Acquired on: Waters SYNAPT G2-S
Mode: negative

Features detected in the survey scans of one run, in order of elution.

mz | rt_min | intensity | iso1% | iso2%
382.895 | 0.56 | 5.9e2 | - | -
254.927 | 0.60 | 5.3e2 | - | -
184.877 | 0.64 | 1.3e3 | - | -
186.874 | 0.64 | 7.6e2 | - | -
303.002 | 0.65 | 2.8e3 | - | -
358.007 | 0.65 | 1.2e3 | - | -
304.999 | 0.65 | 9.1e2 | - | -
258.038 | 0.67 | 2.7e3 | - | -
144.870 | 0.67 | 1.9e3 | - | -
146.867 | 0.67 | 1.9e3 | - | -
335.075 | 0.67 | 1.5e3 | - | -
259.024 | 0.67 | 1.4e3 | - | -
170.893 | 0.67 | 8.7e2 | - | -
228.852 | 0.67 | 7.6e2 | - | -
148.864 | 0.67 | 6.8e2 | - | -
166.834 | 0.67 | 5.1e2 | - | -
152.996 | 0.69 | 4.7e3 | - | -
171.007 | 0.69 | 4.4e3 | - | -
317.055 | 0.69 | 2.3e3 | - | -
96.970 | 0.69 | 2.3e3 | - | -
201.802 | 0.69 | 1.8e3 | - | -
211.002 | 0.69 | 1.5e3 | - | -
462.093 | 0.69 | 1.3e3 | - | -
223.832 | 0.69 | 1.2e3 | - | -
289.033 | 0.69 | 6.5e2 | - | -
78.959 | 0.71 | 3.9e3 | - | -
199.969 | 0.71 | 2.6e3 | - | -
158.847 | 0.71 | 1.2e3 | - | -
282.027 | 0.71 | 8.8e2 | - | -
665.170 | 0.71 | 6.7e2 | - | -
212.023 | 0.71 | 6.3e2 | - | -
198.992 | 0.71 | 6.2e2 | - | -
343.092 | 0.71 | 5.4e2 | - | -
433.974 | 0.72 | 4.9e3 | - | -
323.028 | 0.72 | 4.3e3 | - | -
764.034 | 0.72 | 4.1e3 | - | -
308.098 | 0.72 | 4.0e3 | - | -
582.967 | 0.72 | 3.7e3 | - | -
249.022 | 0.72 | 3.4e3 | - | -
181.029 | 0.72 | 3.4e3 | - | -
88.040 | 0.72 | 3.2e3 | - | -
558.986 | 0.72 | 3.0e3 | - | -
598.943 | 0.72 | 2.0e3 | - | -
553.933 | 0.72 | 1.9e3 | - | -
433.056 | 0.72 | 1.7e3 | - | -
75.009 | 0.72 | 1.4e3 | - | -
152.003 | 0.72 | 1.1e3 | - | -
113.036 | 0.72 | 8.4e2 | - | -
325.034 | 0.72 | 6.8e2 | - | -
193.036 | 0.72 | 5.5e2 | - | -
307.150 | 0.72 | 5.0e2 | - | -
286.060 | 0.74 | 4.8e3 | - | -
196.028 | 0.74 | 4.6e3 | - | -
381.110 | 0.74 | 2.7e3 | - | -
432.087 | 0.74 | 2.7e3 | - | -
127.052 | 0.74 | 2.5e3 | - | -
129.019 | 0.74 | 2.2e3 | - | -
177.040 | 0.74 | 2.1e3 | - | -
179.056 | 0.74 | 2.1e3 | - | -
101.024 | 0.74 | 1.9e3 | - | -
119.035 | 0.74 | 1.9e3 | - | -
274.104 | 0.74 | 1.5e3 | - | -
342.048 | 0.74 | 1.5e3 | - | -
185.057 | 0.74 | 1.4e3 | - | -
106.981 | 0.74 | 1.3e3 | - | -
235.039 | 0.74 | 1.2e3 | - | -
80.965 | 0.74 | 1.1e3 | - | -
149.046 | 0.74 | 1.1e3 | - | -
292.058 | 0.74 | 9.9e2 | - | -
307.114 | 0.74 | 9.5e2 | - | -
321.129 | 0.74 | 9.1e2 | - | -
349.070 | 0.74 | 8.9e2 | - | -
170.046 | 0.74 | 8.5e2 | - | -
109.041 | 0.74 | 8.0e2 | - | -
324.092 | 0.77 | 5.1e3 | - | -
228.051 | 0.77 | 2.0e3 | - | -
159.030 | 0.77 | 1.7e3 | - | -
220.082 | 0.77 | 7.5e2 | - | -
71.014 | 0.79 | 4.8e3 | - | -
124.990 | 0.79 | 3.5e3 | - | -
87.009 | 0.79 | 3.3e3 | - | -
270.062 | 0.79 | 2.9e3 | - | -
99.009 | 0.79 | 2.2e3 | - | -
317.146 | 0.79 | 2.1e3 | - | -
225.088 | 0.79 | 1.2e3 | - | -
261.007 | 0.79 | 1.1e3 | - | -
291.005 | 0.79 | 1.0e3 | - | -
299.135 | 0.79 | 1.0e3 | - | -
85.029 | 0.79 | 8.6e2 | - | -
119.051 | 0.79 | 7.5e2 | - | -
154.016 | 0.79 | 6.5e2 | - | -
243.062 | 0.80 | 4.1e3 | - | -
277.058 | 0.80 | 3.8e3 | - | -
281.086 | 0.80 | 2.3e3 | - | -
304.049 | 0.80 | 1.9e3 | - | -
163.040 | 0.80 | 1.7e3 | - | -
192.033 | 0.80 | 1.3e3 | - | -
160.062 | 0.80 | 1.3e3 | - | -
379.085 | 0.80 | 6.5e2 | - | -
298.023 | 0.80 | 5.8e2 | - | -
